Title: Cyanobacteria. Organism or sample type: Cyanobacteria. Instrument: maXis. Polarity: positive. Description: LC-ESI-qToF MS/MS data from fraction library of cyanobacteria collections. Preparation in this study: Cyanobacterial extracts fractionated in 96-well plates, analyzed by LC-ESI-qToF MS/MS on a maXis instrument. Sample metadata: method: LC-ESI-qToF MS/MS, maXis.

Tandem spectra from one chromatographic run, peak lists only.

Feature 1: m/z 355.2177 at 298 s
productMz = [135.039,157.080,173.097,213.948,219.157,261.189,268.147,277.172,277.727,280.213,285.165,288.925,319.237,325.180,326.071,326.184,328.379,349.966]
rel = [16,17,16,16,16,20,29,29,16,17,20,17,17,100,20,38,19,18]

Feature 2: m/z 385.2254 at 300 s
productMz = [149.094,151.090,197.018,211.062,218.095,219.034,220.092,229.035,245.114,265.144,283.212,289.212,305.211,307.160,309.203,310.210,367.186,367.312]
rel = [12,7,7,8,7,7,6,6,8,6,6,7,6,6,100,16,8,6]

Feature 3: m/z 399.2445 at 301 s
productMz = [117.067,125.094,156.823,157.070,165.050,167.110,199.082,202.132,204.115,215.076,233.156,259.206,309.180,317.141,331.184,340.196,350.264,365.324]
rel = [56,52,59,58,100,58,61,49,58,57,61,54,77,56,93,49,56,50]

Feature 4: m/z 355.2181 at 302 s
productMz = [149.053,226.000,252.252,261.185,262.186,275.215,277.177,281.187,299.199,307.159,325.181,326.180,337.061,337.175,339.183]
rel = [6,3,3,4,3,4,6,3,5,3,100,11,4,8,4]

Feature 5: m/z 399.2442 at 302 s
productMz = [153.909,159.114,177.091,181.083,214.026,217.085,266.136,296.292,313.203,314.151,317.138,319.187,323.115,339.191,340.199,369.203,373.116,376.220]
rel = [18,29,21,19,19,20,23,18,19,18,22,26,18,100,30,20,18,21]

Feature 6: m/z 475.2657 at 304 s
productMz = [121.106,139.116,159.124,244.104,264.140,313.287,329.208,339.191,355.117,355.187,370.721,387.218,399.215,399.260,400.220,415.206,416.207,425.261]
rel = [9,9,9,14,11,10,11,11,10,16,10,12,100,24,21,17,14,10]

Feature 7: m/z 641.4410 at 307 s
productMz = [112.032,133.066,205.125,206.127,207.101,229.079,247.133,285.931,287.158,315.191,331.185,332.188,333.204,334.206,338.180,355.185,356.193,394.171]
rel = [8,10,8,22,32,15,17,9,26,19,19,9,100,19,9,16,13,9]

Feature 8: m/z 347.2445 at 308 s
productMz = [95.047,133.067,136.079,160.122,169.103,185.096,213.128,219.936,225.155,229.076,237.177,269.122,309.208,311.199,325.174,331.156,331.197,345.198]
rel = [54,64,56,53,67,59,55,54,59,81,62,54,54,74,85,71,54,100]

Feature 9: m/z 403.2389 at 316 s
productMz = [143.085,151.038,175.074,179.070,197.136,207.100,211.165,235.171,275.103,303.149,307.339,317.130,317.202,323.654,325.197,326.203,365.418,369.202]
rel = [9,12,9,9,9,10,9,9,10,9,9,11,10,9,100,32,10,14]

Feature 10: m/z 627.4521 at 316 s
productMz = [151.037,221.152,277.177,293.172,307.187,308.191,325.198,326.202]
rel = [12,3,2,2,4,3,100,16]

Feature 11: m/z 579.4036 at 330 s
productMz = [151.038,277.176,278.184,279.192,280.197,301.176,302.180,307.158,307.188,320.222,321.130,321.177,322.138,325.198,326.203,341.177,525.350,562.326]
rel = [7,9,9,62,18,81,14,8,11,9,13,23,9,100,22,7,8,7]

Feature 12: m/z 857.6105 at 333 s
productMz = [295.156,296.153,301.176,302.176,313.167,331.156,551.365,579.362,580.361]
rel = [4,2,100,20,5,2,3,7,4]

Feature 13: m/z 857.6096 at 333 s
productMz = [301.175,302.178,303.179,313.167,551.360,552.357,579.356,580.358]
rel = [100,14,3,5,3,3,13,3]

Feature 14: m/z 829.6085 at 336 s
productMz = [226.012,254.114,295.158,301.173,301.276,325.151,359.142,571.334,572.674,573.345,573.474,574.346,575.349,577.238,579.364,591.340,682.341,797.516]
rel = [2,2,3,30,2,2,2,3,2,100,2,37,12,2,19,3,2,2]

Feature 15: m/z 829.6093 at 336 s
productMz = [184.076,263.161,289.143,295.174,299.901,301.174,313.180,315.196,334.385,429.127,441.876,558.361,573.342,574.344,575.346,576.287,579.358,827.459]
rel = [2,2,2,2,3,31,2,3,2,2,3,2,100,29,11,2,17,2]

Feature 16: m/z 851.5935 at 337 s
productMz = [259.202,295.157,296.166,301.174,302.182,313.166,451.022,551.364,553.411,573.228,573.346,574.352,575.353,595.324,597.363,627.344,848.497,849.514]
rel = [10,20,9,100,17,17,9,14,10,10,78,21,12,17,17,10,17,16]

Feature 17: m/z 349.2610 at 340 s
productMz = [123.120,146.993,182.941,197.129,200.105,235.131,235.155,251.096,265.142,279.101,280.107,297.111,311.125,313.671,329.139,341.153,347.181,347.217]
rel = [9,8,9,10,9,11,8,9,10,19,9,9,21,10,20,9,14,100]

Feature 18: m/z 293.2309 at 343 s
productMz = [107.085,119.087,133.103,134.104,147.115,157.088,160.133,161.135,174.093,177.126,193.135,220.039,221.117,275.198,277.216,281.144,291.157,291.192]
rel = [96,57,73,43,76,45,100,56,46,41,54,42,53,58,53,59,51,42]

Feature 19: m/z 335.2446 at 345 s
productMz = [135.078,136.077,151.106,206.127,207.131,207.172,223.128,225.186,247.130,258.288,272.875,277.217,295.157,301.222,313.169,314.171,331.179,333.237]
rel = [56,5,6,100,20,9,6,18,11,10,5,8,9,6,19,8,11,10]

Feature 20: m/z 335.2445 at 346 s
productMz = [135.078,160.034,205.119,206.128,207.107,207.130,219.134,223.133,235.076,247.129,248.135,258.277,295.158,301.170,313.167,317.207,333.205,333.234]
rel = [35,9,9,100,13,15,9,13,9,61,15,11,26,10,17,12,13,9]

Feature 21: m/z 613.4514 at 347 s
productMz = [174.059,196.019,239.130,269.116,277.079,279.192,281.179,301.175,302.171,315.163,339.198,342.209,353.163,357.234,358.237,359.180,373.158,486.750]
rel = [10,9,9,8,9,21,9,100,22,8,15,9,12,19,11,21,9,9]

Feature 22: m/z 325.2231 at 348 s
productMz = [109.105,133.103,151.038,163.146,164.113,193.085,201.176,211.145,221.150,259.141,275.159,277.223,279.181,281.186,305.211,307.230,315.210,323.221]
rel = [32,23,100,21,20,22,21,26,33,20,26,20,46,34,20,24,20,48]

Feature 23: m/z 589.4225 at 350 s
productMz = [207.103,247.130,277.218,279.193,280.195,295.159,295.224,296.224,301.172,317.206,318.212,333.174,334.184,335.220,336.222,351.185,352.186,369.186]
rel = [5,31,11,100,15,7,9,6,6,18,6,18,8,45,8,21,5,5]

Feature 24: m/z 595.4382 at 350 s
productMz = [117.032,189.168,247.125,248.132,279.192,280.197,281.198,301.174,302.176,317.209,335.221,336.220,337.112,337.199,339.191,340.194,357.208,593.300]
rel = [6,6,7,6,41,11,7,39,9,11,20,15,5,7,100,27,9,5]

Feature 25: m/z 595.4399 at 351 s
productMz = [247.131,264.146,279.192,280.197,301.175,302.176,305.211,317.210,318.209,335.219,336.222,337.193,339.191,340.195,343.233,357.197,575.390,593.349]
rel = [3,3,19,11,39,12,5,4,3,6,5,4,100,36,4,3,4,3]

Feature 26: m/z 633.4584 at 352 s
productMz = [229.915,295.166,299.155,301.172,311.110,317.210,318.211,319.192,325.197,335.214,339.191,340.193,347.223,498.248,551.353,552.361,553.357,601.399]
rel = [14,18,19,31,13,100,48,18,19,13,91,25,19,14,21,36,14,13]

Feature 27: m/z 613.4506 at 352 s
productMz = [121.106,205.989,219.104,235.083,279.191,297.184,301.173,302.177,311.141,317.208,318.212,319.209,359.218,403.712,538.387,549.311,611.362,611.415]
rel = [4,4,4,4,4,4,46,11,4,100,21,9,5,4,4,6,7,4]

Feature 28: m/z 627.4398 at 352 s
productMz = [225.190,263.129,278.104,279.186,295.157,301.170,302.178,313.174,317.210,318.208,324.132,331.179,333.181,334.168,371.162,480.661,551.361,552.362]
rel = [12,13,12,15,20,9,11,20,100,56,10,10,12,10,17,10,24,21]

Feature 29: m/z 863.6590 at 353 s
productMz = [281.144,295.158,296.157,313.168,314.168,333.174,334.184,351.186,369.191,467.268,507.304,519.332,551.363,552.367,589.374,590.376,607.387,611.361]
rel = [12,100,13,81,20,12,11,30,20,34,18,11,86,20,54,14,27,16]

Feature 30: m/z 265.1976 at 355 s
productMz = [109.098,113.056,121.101,135.080,148.181,163.150,171.136,179.142,185.135,190.164,203.060,215.181,217.125,225.079,252.862,263.127,263.167,263.200]
rel = [61,27,26,30,30,28,34,31,34,39,33,33,27,30,29,100,31,61]
